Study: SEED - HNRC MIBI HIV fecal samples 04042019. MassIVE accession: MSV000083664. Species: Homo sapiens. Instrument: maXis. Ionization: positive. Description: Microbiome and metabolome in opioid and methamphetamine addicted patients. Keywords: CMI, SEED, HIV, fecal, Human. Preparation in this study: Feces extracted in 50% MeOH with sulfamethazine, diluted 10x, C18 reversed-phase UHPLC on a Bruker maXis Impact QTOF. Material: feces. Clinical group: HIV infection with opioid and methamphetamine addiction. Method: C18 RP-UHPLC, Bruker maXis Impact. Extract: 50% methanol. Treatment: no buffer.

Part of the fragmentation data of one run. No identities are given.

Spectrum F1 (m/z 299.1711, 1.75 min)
84.0821[5]
110.0745[5]
110.0986[7]
140.9168[7]
153.0656[5]
154.0988[5]
171.1118[10]
182.0923[6]
281.1607[7]
299.1711[100]

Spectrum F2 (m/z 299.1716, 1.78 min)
84.0813[4]
136.0863[10]
154.0952[10]
164.0848[7]
171.1107[10]
175.0391[5]
213.1349[5]
281.1588[14]
297.1419[5]
299.1724[100]

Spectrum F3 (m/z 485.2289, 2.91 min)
86.0959[4]
122.0979[7]
136.0762[7]
180.1013[47]
181.1100[22]
182.1161[11]
244.1336[10]
257.1637[5]
271.1814[5]
279.1495[4]
290.1749[8]
294.1492[16]
295.1555[25]
296.1634[9]
298.1428[8]
307.2002[4]
316.1781[13]
317.1877[13]
329.1867[5]
350.1998[11]
351.2006[5]
363.2075[18]
364.2124[7]
405.2135[8]
408.2039[16]
423.2282[100]
424.2314[22]
425.2348[4]

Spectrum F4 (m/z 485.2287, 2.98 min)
180.1020[33]
181.1095[15]
182.1174[11]
244.1348[10]
245.1651[4]
257.1646[6]
290.1762[4]
294.1494[19]
295.1566[35]
296.1625[13]
298.1431[11]
305.1883[6]
316.1785[11]
317.1855[10]
329.1854[6]
346.1803[4]
350.1994[19]
351.2039[6]
363.2077[21]
364.2112[5]
405.2160[5]
408.2050[15]
421.2115[5]
423.2284[100]
424.2305[26]
425.2341[4]
439.2210[7]
467.2176[10]

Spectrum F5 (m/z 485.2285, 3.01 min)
110.0726[9]
120.0803[8]
126.0911[7]
136.0750[13]
180.1034[31]
181.1081[17]
182.1186[9]
244.1329[7]
257.1652[6]
271.1801[6]
290.1760[8]
294.1507[10]
295.1569[41]
296.1649[14]
298.1459[7]
316.1796[12]
317.1869[15]
329.1906[7]
350.1983[13]
363.2042[34]
405.2184[6]
406.2070[7]
408.2080[14]
409.2085[7]
423.2285[100]
424.2313[34]
439.2202[7]
467.2155[10]

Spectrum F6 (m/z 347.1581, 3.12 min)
81.0337[3]
86.0980[3]
91.0534[4]
129.1040[5]
146.0617[4]
148.0748[13]
166.0888[4]
174.0250[4]
180.1035[7]
192.0390[4]
204.0632[75]
205.0473[5]
205.0655[6]
207.0448[3]
210.0435[4]
215.0779[3]
220.0260[6]
238.0406[6]
245.0566[3]
265.0898[3]
284.0924[3]
286.2042[4]
327.1429[4]
329.1424[7]
329.1828[4]
345.1411[33]
347.1581[100]

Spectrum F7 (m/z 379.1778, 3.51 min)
86.0957[11]
99.0459[11]
103.0542[12]
120.0803[100]
121.0845[19]
121.1040[15]
130.0675[11]
133.0854[22]
136.0778[12]
147.1111[12]
174.0529[10]
177.0914[10]
180.0998[38]
213.1664[16]
215.1803[42]
218.1146[10]
219.1471[15]
233.0671[11]
238.1045[13]
257.1321[11]
259.1711[43]
260.1741[16]
287.1613[50]
288.1661[29]
303.1712[13]
305.1639[11]
377.1780[13]
379.1773[35]

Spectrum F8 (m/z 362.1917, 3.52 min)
84.0816[18]
126.0927[22]
133.0859[11]
138.0925[9]
152.0716[12]
166.0863[13]
169.0703[9]
180.1022[29]
181.1123[11]
206.1180[48]
213.1370[10]
218.1131[9]
224.0744[14]
227.0686[9]
232.1050[9]
233.0724[16]
235.1445[12]
236.1069[10]
239.1151[9]
246.1035[10]
259.1756[10]
271.1334[9]
333.1579[12]
362.1913[100]

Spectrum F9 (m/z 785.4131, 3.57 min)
86.0967[1]
116.0695[1]
132.0982[1]
136.0770[1]
162.0919[1]
166.0883[1]
180.1022[1]
213.0885[1]
291.1718[1]
305.1871[1]
332.1713[1]
344.1851[1]
562.2145[1]
785.4141[100]

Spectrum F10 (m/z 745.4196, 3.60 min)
120.0822[1]
126.0923[1]
155.0762[1]
168.1065[1]
180.0999[4]
187.0823[1]
203.1022[1]
261.1294[1]
292.1104[1]
329.1493[1]
357.1680[2]
371.1920[1]
372.1771[1]
390.1633[1]
407.1402[1]
428.2282[1]
446.1203[1]
466.1753[1]
498.2505[1]
500.2470[1]
520.2606[1]
557.1938[1]
591.3211[1]
649.2128[1]
725.3325[1]
742.3847[4]
743.3916[1]
745.4188[100]

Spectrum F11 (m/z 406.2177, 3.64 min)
84.0816[5]
89.0599[9]
91.0551[3]
110.0710[6]
130.0603[4]
130.0867[3]
133.0875[7]
136.0734[6]
166.0897[7]
180.1012[6]
204.1035[4]
206.1199[7]
208.0944[4]
210.1456[3]
227.1165[3]
233.1151[4]
261.1064[3]
263.1231[3]
279.1316[7]
281.1479[9]
287.1490[3]
292.2016[3]
315.1314[4]
391.1318[3]
403.2043[5]
403.7210[5]
404.2104[5]
406.2173[100]

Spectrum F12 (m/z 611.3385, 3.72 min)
142.0873[1]
166.0872[4]
180.1019[3]
343.1670[8]
344.1729[11]
345.1811[39]
346.1836[8]
468.2500[3]
469.2537[1]
470.2654[49]
471.2683[17]
472.2723[2]
485.2521[2]
486.2602[36]
487.2628[14]
488.2645[2]
591.3191[1]
608.3151[5]
608.8203[3]
609.3230[9]
609.8128[1]
611.3358[100]

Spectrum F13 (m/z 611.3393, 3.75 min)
89.0608[2]
126.0907[1]
133.0861[3]
142.0862[2]
166.0876[4]
180.1026[3]
303.1695[1]
306.1136[1]
331.1721[1]
343.1660[5]
344.1731[7]
345.1815[35]
346.1851[9]
347.1880[1]
359.1609[2]
468.2516[1]
470.2663[40]
471.2695[13]
472.2706[2]
484.2451[6]
485.2484[3]
486.2600[30]
487.2639[9]
488.2714[2]
608.3177[10]
608.8181[5]
609.3256[9]
611.3306[100]

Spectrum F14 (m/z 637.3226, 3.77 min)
343.1656[44]
344.1734[100]
345.1766[23]
346.1793[3]
468.2484[3]
469.2571[20]
470.2613[7]
512.2393[15]
513.2419[5]
633.8390[4]
634.3414[3]
637.3229[51]

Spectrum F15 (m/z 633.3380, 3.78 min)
343.1659[44]
344.1735[100]
345.1769[11]
468.2496[3]
469.2574[20]
470.2611[4]
512.2391[15]
513.2419[3]
630.3287[2]
633.3379[18]

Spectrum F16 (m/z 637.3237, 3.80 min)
343.1661[34]
344.1736[100]
345.1770[21]
346.1787[2]
468.2484[2]
469.2572[17]
470.2592[5]
510.2237[5]
512.2394[12]
513.2421[5]
633.8404[24]
634.3419[20]
634.8440[6]
635.3312[2]
637.3232[38]

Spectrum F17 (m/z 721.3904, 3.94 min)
89.0606[2]
133.0857[3]
166.0868[1]
177.1125[1]
180.1020[1]
221.1395[1]
287.1476[1]
303.1704[1]
305.1557[1]
349.1838[1]
437.2378[1]
470.2653[1]
472.2083[5]
473.2167[6]
474.2191[2]
481.2627[1]
569.3165[1]
593.3276[1]
597.2935[3]
598.2966[2]
599.2985[1]
696.3643[1]
718.3839[9]
718.8836[6]
719.2984[1]
719.3860[3]
719.8850[1]
721.3893[100]

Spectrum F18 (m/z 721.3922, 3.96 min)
89.0599[6]
133.0871[7]
168.1039[1]
177.1118[2]
180.1036[3]
261.1299[1]
286.1398[1]
349.1858[1]
393.2107[1]
437.2354[3]
470.2729[1]
472.2093[9]
473.2161[18]
474.2232[15]
475.2254[4]
481.2649[2]
525.2860[2]
569.3090[2]
597.2960[5]
598.2953[6]
599.2208[1]
599.3103[32]
600.3063[6]
718.2892[1]
718.3799[10]
718.8824[8]
719.3800[4]
721.3905[100]

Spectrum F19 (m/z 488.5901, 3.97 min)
120.0808[4]
126.0912[5]
128.0697[5]
166.0478[2]
166.0871[2]
168.0714[2]
168.1032[2]
180.1031[25]
182.0837[2]
192.1015[2]
206.1182[3]
273.1231[4]
285.1249[4]
287.1412[5]
301.1571[2]
309.1248[2]
317.1516[2]
327.1329[2]
333.1472[3]
345.1444[100]
346.1474[21]
347.1583[7]
410.2056[3]
411.2199[2]
472.2492[3]
474.3579[86]
475.3631[14]
486.2474[2]

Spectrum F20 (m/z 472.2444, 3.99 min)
124.0756[4]
166.0874[2]
168.0664[8]
168.1018[4]
180.1022[100]
181.1059[11]
303.1713[15]
304.1743[3]
345.1468[2]
345.1822[4]
347.1600[12]
348.1643[3]

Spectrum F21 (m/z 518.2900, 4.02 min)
180.1012[4]
206.1177[2]
373.1768[4]
375.1917[4]
398.3423[100]
399.3464[32]
400.3469[4]
500.2722[4]
516.2678[2]
518.2910[55]

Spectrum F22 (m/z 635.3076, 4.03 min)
126.0919[10]
180.1020[13]
181.1062[3]
279.1010[4]
280.0989[4]
301.1594[3]
303.1701[8]
343.1296[30]
343.1610[10]
344.1327[8]
344.1732[6]
345.1627[5]
346.1553[5]
387.1293[8]
388.1361[4]
389.1420[4]
451.1985[4]
470.2654[5]
492.2140[5]
494.1575[4]
510.2253[100]
511.2273[30]
512.2310[9]
593.3412[4]
617.3020[4]
632.2780[8]
633.2870[6]
635.3081[34]

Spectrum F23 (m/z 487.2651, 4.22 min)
83.0862[3]
110.0728[3]
126.0898[6]
128.0704[13]
150.0912[3]
159.1174[2]
161.1349[4]
166.0866[4]
168.1033[5]
175.1128[4]
180.1030[16]
182.0853[4]
187.1519[3]
223.1451[3]
251.1150[3]
256.1320[7]
297.2211[3]
331.1662[5]
343.1686[3]
345.1801[4]
359.1570[16]
360.1599[6]
364.1319[3]
470.2654[3]
472.3423[100]
473.3459[26]
485.2507[19]
487.2627[8]

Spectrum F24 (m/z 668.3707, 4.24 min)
150.0921[17]
166.0892[9]
168.1036[12]
180.1016[26]
233.1290[19]
251.1450[6]
275.1776[31]
276.1789[11]
293.1925[7]
316.2006[9]
317.1846[8]
332.1961[7]
343.1654[15]
345.1841[8]
358.2121[13]
376.2231[18]
463.2620[13]
470.2638[13]
508.2759[8]
525.2633[7]
595.3460[12]
596.3543[9]
624.3743[18]
625.3772[8]
650.3890[12]
665.3127[9]
666.3617[7]
668.3636[100]

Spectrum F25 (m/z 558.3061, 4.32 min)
121.1003[6]
126.0917[5]
150.0924[49]
151.0761[5]
168.1023[100]
169.1063[10]
176.1100[6]
180.1018[22]
181.1248[7]
193.0857[6]
194.1179[37]
195.1211[13]
209.1336[5]
239.1839[4]
255.1381[5]
269.1531[4]
285.1819[5]
295.1717[4]
309.1852[4]
313.1788[8]
327.1974[5]
355.1933[4]
373.2031[4]
480.2706[6]
540.2983[4]
555.2607[38]
556.2653[24]
558.3105[11]

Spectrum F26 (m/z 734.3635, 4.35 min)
180.1034[6]
278.1402[3]
303.1690[2]
304.1220[2]
322.1299[7]
323.1237[2]
371.1625[2]
442.1823[2]
471.2132[96]
472.2177[26]
473.2195[5]
570.3123[2]
596.2958[28]
597.3003[10]
732.3463[2]
734.3638[100]

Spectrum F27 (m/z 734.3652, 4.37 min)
126.0921[3]
166.0881[2]
180.1030[12]
250.1101[7]
278.1402[5]
301.1529[2]
303.1665[4]
305.1868[3]
322.1298[7]
323.1240[8]
324.1068[2]
343.1647[2]
344.1695[3]
442.1883[3]
448.2096[2]
453.1986[2]
469.2589[2]
470.2660[3]
471.2135[94]
472.2178[32]
473.2232[6]
570.3187[2]
595.3395[3]
596.2960[24]
597.2963[8]
731.3450[2]
731.3749[3]
734.3652[100]

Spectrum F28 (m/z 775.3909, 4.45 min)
180.1012[6]
226.1227[8]
268.1339[18]
269.1377[4]
270.1480[4]
286.1445[77]
287.1476[14]
296.1286[96]
297.1310[21]
303.1706[74]
304.1737[15]
340.1196[6]
343.1659[6]
344.1730[5]
345.1798[7]
351.2065[8]
358.1275[7]
393.2156[5]
411.2278[100]
412.2328[28]
413.2334[6]
421.2122[11]
468.2509[4]
470.2648[32]
471.2657[7]
593.3317[5]
595.3489[47]
596.3532[19]

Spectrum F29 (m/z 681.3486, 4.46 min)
126.0929[9]
166.0847[17]
180.1024[20]
192.1020[100]
193.1068[16]
194.1185[21]
204.1024[29]
220.0972[20]
248.0921[13]
250.1070[10]
264.0851[20]
266.1017[58]
267.1052[12]
268.1183[23]
291.1701[9]
301.1545[36]
303.1703[25]
317.1855[24]
319.2060[12]
327.1689[9]
343.1625[21]
344.1690[13]
389.1711[31]
391.1818[10]
494.2655[13]
495.2694[9]
538.2535[9]
556.2627[14]

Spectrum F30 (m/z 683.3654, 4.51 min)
126.0914[7]
168.1026[4]
176.1081[3]
178.0862[2]
192.1026[12]
194.1180[37]
195.1219[5]
204.1026[20]
205.1054[3]
220.0973[12]
248.0926[3]
266.1027[100]
267.1065[14]
268.1131[3]
293.1862[6]
303.1706[37]
304.1743[8]
317.1861[3]
319.2020[19]
320.2062[4]
329.1855[5]
343.1656[2]
345.1810[5]
389.1692[3]
391.1863[16]
392.1895[3]
470.2666[5]
595.3479[5]
